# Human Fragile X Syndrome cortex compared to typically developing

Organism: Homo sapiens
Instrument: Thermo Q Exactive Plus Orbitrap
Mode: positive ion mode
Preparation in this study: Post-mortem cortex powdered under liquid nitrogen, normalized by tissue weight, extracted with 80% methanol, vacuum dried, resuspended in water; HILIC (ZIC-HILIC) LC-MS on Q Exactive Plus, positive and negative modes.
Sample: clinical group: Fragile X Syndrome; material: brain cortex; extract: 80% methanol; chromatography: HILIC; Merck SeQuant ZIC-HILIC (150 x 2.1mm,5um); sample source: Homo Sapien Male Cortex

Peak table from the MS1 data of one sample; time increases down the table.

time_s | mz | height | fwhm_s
254 | 241.116 | 8.8e4 | 27
254 | 220.100 | 8.4e4 | 32
254 | 168.113 | 8.2e4 | 48
254 | 264.082 | 7.6e4 | 40
254 | 178.036 | 7.4e4 | 61
254 | 136.034 | 6.1e4 | 16
254 | 251.200 | 4.9e4 | 51
256 | 220.107 | 4.1e5 | 42
256 | 160.043 | 2.8e5 | 46
256 | 88.040 | 2.5e5 | 27
256 | 324.091 | 2.5e5 | 39
256 | 287.117 | 1.2e5 | 23
256 | 133.076 | 1.2e5 | 33
256 | 134.041 | 1.2e5 | 13
256 | 124.076 | 1.2e5 | 61
256 | 162.076 | 7.8e4 | 32
256 | 99.056 | 7.3e4 | 35
256 | 259.077 | 6.0e4 | 16
256 | 243.134 | 5.7e4 | 19
256 | 150.091 | 4.5e4 | 14
257 | 86.061 | 5.6e5 | 75
257 | 229.064 | 5.0e5 | 26
257 | 96.081 | 4.3e5 | 94
257 | 260.160 | 4.0e5 | 52
257 | 220.132 | 1.7e5 | 43
257 | 258.110 | 1.5e5 | 26
257 | 88.025 | 1.4e5 | 13
257 | 102.038 | 1.2e5 | 20
257 | 76.022 | 1.2e5 | 22
257 | 105.001 | 9.4e4 | 22
257 | 274.063 | 7.8e4 | 19
257 | 301.139 | 7.6e4 | 29
257 | 346.073 | 6.7e4 | 30
257 | 300.277 | 6.7e4 | 13
257 | 117.001 | 6.2e4 | 14
257 | 115.095 | 5.9e4 | 75
257 | 195.113 | 5.0e4 | 10
258 | 137.107 | 4.1e5 | 7
258 | 243.185 | 3.2e5 | 7
258 | 183.186 | 3.2e5 | 7
258 | 86.006 | 3.0e5 | 26
258 | 135.024 | 2.9e5 | 24
258 | 73.077 | 2.7e5 | 19
258 | 112.087 | 2.0e5 | 7
258 | 128.071 | 1.8e5 | 113
258 | 370.172 | 1.6e5 | 14
258 | 227.102 | 1.2e5 | 54
258 | 122.097 | 1.2e5 | 39
258 | 165.139 | 1.0e5 | 32
258 | 282.142 | 9.5e4 | 24
258 | 159.075 | 7.9e4 | 22
258 | 151.087 | 7.1e4 | 69
258 | 88.030 | 6.6e4 | 12
258 | 82.066 | 6.5e4 | 35
258 | 179.120 | 6.5e4 | 36
258 | 172.146 | 6.1e4 | 77
258 | 143.154 | 5.7e4 | 14
258 | 219.174 | 5.1e4 | 17
258 | 312.191 | 5.1e4 | 13
258 | 420.331 | 4.8e4 | 17
260 | 246.114 | 4.6e5 | 39
260 | 221.116 | 2.7e5 | 36
260 | 247.111 | 2.1e5 | 35
260 | 214.099 | 1.4e5 | 43
260 | 174.022 | 1.3e5 | 30
260 | 89.019 | 1.2e5 | 19
260 | 213.030 | 1.2e5 | 22
260 | 223.107 | 1.1e5 | 19
260 | 88.013 | 1.1e5 | 12
260 | 934.007 | 9.2e4 | 17
260 | 121.029 | 9.2e4 | 26
260 | 140.011 | 8.6e4 | 84
260 | 201.123 | 7.5e4 | 69
260 | 124.112 | 7.3e4 | 22
261 | 119.086 | 5.7e5 | 42
261 | 100.022 | 4.0e5 | 22
261 | 89.021 | 2.7e5 | 23
261 | 364.136 | 2.2e5 | 16
261 | 136.056 | 1.6e5 | 12
261 | 106.032 | 1.2e5 | 22
261 | 116.034 | 9.1e4 | 27
261 | 235.012 | 8.6e4 | 33
261 | 268.126 | 7.7e4 | 7
261 | 149.046 | 7.0e4 | 23
261 | 369.428 | 5.7e4 | 13
263 | 258.074 | 4.2e5 | 42
263 | 175.054 | 1.1e5 | 24
263 | 293.074 | 8.8e4 | 19
263 | 214.144 | 8.6e4 | 45
263 | 356.192 | 6.3e4 | 19
264 | 137.059 | 4.8e5 | 16
264 | 220.129 | 3.7e5 | 29
264 | 119.035 | 2.0e5 | 16
264 | 305.124 | 1.6e5 | 26
266 | 271.086 | 1.4e5 | 26
266 | 461.210 | 7.1e4 | 39
266 | 371.327 | 6.4e4 | 12
267 | 134.034 | 3.2e5 | 19
267 | 136.057 | 1.8e5 | 14
267 | 174.112 | 1.2e5 | 49
267 | 180.129 | 9.0e4 | 37
267 | 297.242 | 7.4e4 | 17
267 | 175.131 | 6.5e4 | 9
269 | 289.047 | 5.8e5 | 7
269 | 114.077 | 3.6e5 | 22
269 | 141.113 | 1.3e5 | 26
269 | 247.117 | 6.8e4 | 14
269 | 311.179 | 6.1e4 | 17
270 | 220.129 | 2.8e5 | 16
270 | 366.151 | 8.7e4 | 13
271 | 114.105 | 2.4e5 | 24
271 | 114.026 | 2.0e5 | 12
271 | 114.050 | 1.4e5 | 24
271 | 114.088 | 1.3e5 | 16
271 | 185.100 | 1.2e5 | 40
271 | 134.118 | 7.8e4 | 12
273 | 333.177 | 4.0e5 | 22
273 | 157.170 | 2.1e5 | 53
273 | 210.079 | 1.4e5 | 19
273 | 210.134 | 1.2e5 | 23
273 | 352.198 | 7.8e4 | 17
273 | 219.142 | 6.0e4 | 10
274 | 355.158 | 7.1e4 | 7
274 | 251.054 | 5.4e4 | 14
276 | 91.055 | 5.4e5 | 43
277 | 218.139 | 5.1e5 | 32
277 | 228.122 | 2.8e5 | 22
277 | 291.045 | 2.4e5 | 19
277 | 116.107 | 1.7e5 | 220
277 | 107.071 | 1.3e5 | 45
277 | 200.092 | 1.2e5 | 39
277 | 167.093 | 9.3e4 | 7
279 | 86.072 | 4.1e5 | 17
279 | 144.066 | 3.0e5 | 50
279 | 166.078 | 1.1e5 | 13
279 | 171.100 | 9.9e4 | 107
279 | 172.060 | 8.5e4 | 29
279 | 167.076 | 6.9e4 | 12
280 | 152.022 | 1.9e5 | 22
280 | 144.138 | 1.2e5 | 42
280 | 72.045 | 1.1e5 | 50
280 | 133.101 | 6.4e4 | 22
281 | 114.074 | 4.3e5 | 19
281 | 114.027 | 3.5e5 | 13
281 | 172.080 | 1.7e5 | 33
281 | 74.072 | 1.3e5 | 17
281 | 249.107 | 1.0e5 | 12
281 | 131.118 | 9.5e4 | 12
281 | 147.065 | 8.6e4 | 24
283 | 114.079 | 5.9e5 | 9
283 | 114.073 | 5.4e5 | 22
283 | 114.058 | 3.5e5 | 10
283 | 226.082 | 1.5e5 | 17
284 | 158.118 | 5.3e5 | 29
284 | 104.107 | 4.0e5 | 7
284 | 120.076 | 1.9e5 | 7
284 | 168.090 | 1.1e5 | 22
284 | 193.095 | 1.0e5 | 26
284 | 114.038 | 1.0e5 | 10
284 | 226.024 | 8.9e4 | 16
284 | 192.102 | 8.7e4 | 43
284 | 117.102 | 7.0e4 | 27
284 | 156.138 | 5.3e4 | 12
286 | 325.154 | 4.7e5 | 24
286 | 210.050 | 3.6e5 | 20
286 | 114.106 | 2.3e5 | 19
286 | 120.087 | 2.2e5 | 7
286 | 122.088 | 1.4e5 | 14
286 | 119.073 | 1.2e5 | 16
286 | 449.009 | 8.0e4 | 10
286 | 339.141 | 7.3e4 | 14
286 | 182.190 | 5.5e4 | 9
287 | 114.028 | 1.7e5 | 12
287 | 190.086 | 1.3e5 | 13
287 | 192.087 | 9.1e4 | 17
287 | 95.086 | 5.9e4 | 20
287 | 172.133 | 5.4e4 | 9
289 | 267.058 | 1.9e5 | 13
289 | 93.070 | 1.8e5 | 19
289 | 373.321 | 1.3e5 | 36
289 | 102.047 | 1.2e5 | 9
289 | 79.055 | 1.1e5 | 14
289 | 105.070 | 1.0e5 | 33
289 | 150.058 | 9.2e4 | 9
289 | 142.122 | 9.0e4 | 7
289 | 77.039 | 8.4e4 | 10
289 | 89.071 | 7.1e4 | 10
289 | 140.011 | 6.2e4 | 16
290 | 107.050 | 4.1e5 | 19
290 | 132.066 | 3.6e5 | 30
290 | 298.114 | 2.7e5 | 22
290 | 121.078 | 1.6e5 | 17
290 | 454.119 | 1.5e5 | 17
290 | 214.099 | 1.1e5 | 26
290 | 201.131 | 6.5e4 | 20
290 | 134.081 | 5.7e4 | 9
290 | 159.075 | 5.3e4 | 10
292 | 143.082 | 5.9e5 | 16
292 | 167.083 | 1.9e5 | 19
292 | 245.077 | 1.6e5 | 16
292 | 405.180 | 1.1e5 | 14
292 | 276.180 | 1.1e5 | 68
292 | 313.175 | 8.9e4 | 9
292 | 219.174 | 7.5e4 | 12
292 | 193.122 | 6.9e4 | 12
293 | 114.063 | 6.0e5 | 6
293 | 146.980 | 5.6e5 | 6
293 | 92.037 | 5.3e5 | 255
293 | 166.081 | 2.9e5 | 12
293 | 95.061 | 2.5e5 | 47
293 | 277.118 | 9.5e4 | 53
293 | 112.087 | 9.3e4 | 32
293 | 199.169 | 5.7e4 | 9
294 | 114.055 | 4.7e5 | 32
294 | 180.032 | 1.9e5 | 17
294 | 174.076 | 1.2e5 | 13
294 | 286.958 | 1.0e5 | 7
294 | 144.081 | 9.7e4 | 17
294 | 102.055 | 7.7e4 | 19
294 | 82.066 | 7.4e4 | 12
294 | 110.060 | 5.4e4 | 9
296 | 250.104 | 5.9e5 | 14
296 | 146.081 | 4.7e5 | 32
296 | 175.108 | 2.0e5 | 27
296 | 108.045 | 2.0e5 | 13
296 | 280.162 | 1.2e5 | 42
296 | 230.158 | 1.1e5 | 26
296 | 159.149 | 9.6e4 | 71
296 | 289.040 | 6.3e4 | 9
296 | 341.156 | 6.0e4 | 10
297 | 203.102 | 1.0e5 | 16
297 | 186.076 | 8.5e4 | 12
297 | 417.377 | 8.5e4 | 10
299 | 142.069 | 2.0e5 | 34
299 | 401.250 | 1.5e5 | 29
299 | 212.212 | 8.5e4 | 12
299 | 83.086 | 7.1e4 | 14
299 | 83.050 | 5.4e4 | 14
300 | 194.085 | 5.6e5 | 17
300 | 122.097 | 2.4e5 | 17
300 | 167.154 | 1.9e5 | 34
300 | 99.092 | 1.5e5 | 9
300 | 205.086 | 1.1e5 | 9
302 | 263.168 | 1.4e5 | 36
303 | 126.066 | 4.9e5 | 13
303 | 129.102 | 4.6e5 | 17
303 | 240.109 | 2.4e5 | 33
303 | 139.098 | 1.5e5 | 16
303 | 188.176 | 1.1e5 | 23
303 | 206.102 | 8.4e4 | 14
304 | 120.019 | 3.8e5 | 20
304 | 176.005 | 2.6e5 | 26
306 | 119.086 | 4.5e5 | 10
307 | 157.134 | 2.3e5 | 159
307 | 208.064 | 1.2e5 | 27
309 | 181.010 | 4.3e5 | 33
309 | 177.000 | 3.3e5 | 31
309 | 101.041 | 1.9e5 | 13
309 | 238.082 | 1.6e5 | 17
309 | 131.163 | 1.2e5 | 23
310 | 210.114 | 3.0e5 | 20
310 | 193.088 | 2.4e5 | 20
310 | 224.038 | 2.0e5 | 16
310 | 243.185 | 2.0e5 | 10
310 | 431.092 | 2.0e5 | 11
312 | 205.118 | 4.1e5 | 41
312 | 224.114 | 2.5e5 | 21
312 | 178.086 | 1.9e5 | 24
312 | 144.138 | 1.5e5 | 21
313 | 169.097 | 5.4e5 | 23
313 | 160.025 | 4.9e5 | 28
313 | 152.071 | 4.3e5 | 26
313 | 284.143 | 2.2e5 | 43
313 | 120.102 | 1.9e5 | 16
313 | 192.065 | 1.2e5 | 16
313 | 252.053 | 1.1e5 | 26
314 | 97.076 | 4.6e5 | 6
314 | 209.092 | 3.2e5 | 17
314 | 183.107 | 3.2e5 | 21
314 | 94.066 | 2.4e5 | 27
314 | 246.145 | 2.3e5 | 44
314 | 125.107 | 1.8e5 | 13
314 | 120.066 | 1.2e5 | 40
314 | 236.150 | 1.2e5 | 14
316 | 296.063 | 1.5e5 | 28
316 | 128.107 | 1.1e5 | 11
317 | 137.099 | 5.3e5 | 24
317 | 84.045 | 4.2e5 | 13
317 | 137.065 | 4.1e5 | 11
317 | 243.170 | 2.3e5 | 28
317 | 208.098 | 2.3e5 | 18
320 | 246.108 | 3.9e5 | 26
320 | 502.410 | 1.6e5 | 28
320 | 200.054 | 1.4e5 | 17
320 | 232.191 | 7.7e4 | 13
320 | 253.118 | 7.6e4 | 10
321 | 132.106 | 2.3e5 | 20
321 | 85.029 | 1.4e5 | 13
321 | 91.030 | 1.3e5 | 21
321 | 132.109 | 1.2e5 | 10
323 | 132.098 | 3.0e5 | 13
323 | 259.104 | 1.5e5 | 21
323 | 132.117 | 8.6e4 | 13
323 | 127.061 | 5.7e4 | 9
324 | 110.072 | 6.1e5 | 18
324 | 120.090 | 2.4e5 | 7
324 | 295.140 | 1.9e5 | 38
324 | 370.233 | 7.3e4 | 31
324 | 89.060 | 6.6e4 | 16
326 | 174.076 | 1.6e5 | 36
326 | 206.127 | 1.6e5 | 27
326 | 193.155 | 1.5e5 | 24
327 | 204.113 | 1.7e5 | 7
327 | 124.036 | 1.1e5 | 10
327 | 185.165 | 7.5e4 | 11
327 | 503.413 | 6.0e4 | 9
327 | 251.200 | 5.3e4 | 9
327 | 227.114 | 5.3e4 | 14
329 | 76.076 | 4.5e5 | 14
329 | 85.029 | 2.3e5 | 20
330 | 156.042 | 4.8e5 | 13
330 | 112.095 | 2.6e5 | 6
330 | 137.107 | 2.5e5 | 10
330 | 183.186 | 1.8e5 | 18
330 | 156.158 | 1.6e5 | 10
330 | 200.201 | 1.6e5 | 64
330 | 143.118 | 1.3e5 | 10
330 | 115.087 | 1.1e5 | 10
330 | 112.087 | 8.1e4 | 17
330 | 169.133 | 8.0e4 | 16
330 | 127.123 | 7.9e4 | 10
330 | 171.146 | 6.7e4 | 24
330 | 328.096 | 6.5e4 | 11
330 | 307.165 | 5.9e4 | 17
331 | 134.027 | 3.4e5 | 6
331 | 417.376 | 1.3e5 | 57
331 | 143.154 | 1.2e5 | 21
331 | 171.138 | 1.1e5 | 93
331 | 211.200 | 9.7e4 | 23
331 | 158.118 | 9.5e4 | 20
331 | 142.123 | 9.0e4 | 10
331 | 156.150 | 7.9e4 | 20
331 | 241.180 | 6.8e4 | 17
333 | 104.053 | 3.3e5 | 7
333 | 145.049 | 1.7e5 | 21
333 | 228.170 | 4.8e4 | 9
333 | 358.251 | 4.4e4 | 9
334 | 156.077 | 3.6e5 | 61
334 | 118.073 | 3.2e5 | 14
334 | 382.146 | 1.4e5 | 33
334 | 168.077 | 1.3e5 | 24
334 | 443.082 | 8.9e4 | 13
336 | 144.982 | 5.2e5 | 7
336 | 124.087 | 3.4e5 | 37
336 | 257.053 | 2.0e5 | 24
336 | 93.045 | 8.5e4 | 14
336 | 114.128 | 8.3e4 | 76
336 | 146.081 | 8.2e4 | 27
336 | 264.123 | 5.7e4 | 13
337 | 186.087 | 1.3e5 | 23
337 | 172.169 | 9.3e4 | 16
337 | 83.050 | 8.2e4 | 10
337 | 311.179 | 6.8e4 | 26
337 | 79.022 | 4.9e4 | 13
339 | 135.081 | 5.2e5 | 150
339 | 118.095 | 4.9e5 | 19
339 | 152.082 | 2.0e5 | 29
339 | 180.077 | 1.7e5 | 23
339 | 150.056 | 1.3e5 | 7
339 | 264.155 | 1.2e5 | 16
339 | 129.066 | 1.1e5 | 11
339 | 142.086 | 9.6e4 | 18
339 | 147.076 | 9.1e4 | 20
339 | 383.217 | 5.7e4 | 9
339 | 297.155 | 5.5e4 | 14
339 | 156.138 | 5.4e4 | 14
340 | 118.078 | 3.9e5 | 11
340 | 509.160 | 3.9e5 | 17
340 | 200.049 | 1.4e5 | 16
340 | 199.084 | 1.3e5 | 23
340 | 313.052 | 1.3e5 | 34
340 | 292.048 | 1.0e5 | 21
340 | 210.087 | 6.3e4 | 16
341 | 202.071 | 5.2e5 | 16
341 | 137.059 | 1.0e5 | 20
343 | 118.097 | 2.4e5 | 24
343 | 303.191 | 1.9e5 | 20
343 | 658.652 | 1.6e5 | 13
343 | 249.152 | 1.5e5 | 30
343 | 173.092 | 1.3e5 | 17
343 | 231.097 | 1.1e5 | 29
343 | 113.060 | 1.0e5 | 10
343 | 273.121 | 9.6e4 | 23
343 | 400.182 | 7.3e4 | 10
343 | 319.140 | 7.1e4 | 26
343 | 85.049 | 6.0e4 | 13
344 | 239.106 | 3.9e5 | 14
344 | 314.146 | 3.2e5 | 27
344 | 84.081 | 3.1e5 | 29
344 | 118.044 | 2.9e5 | 19
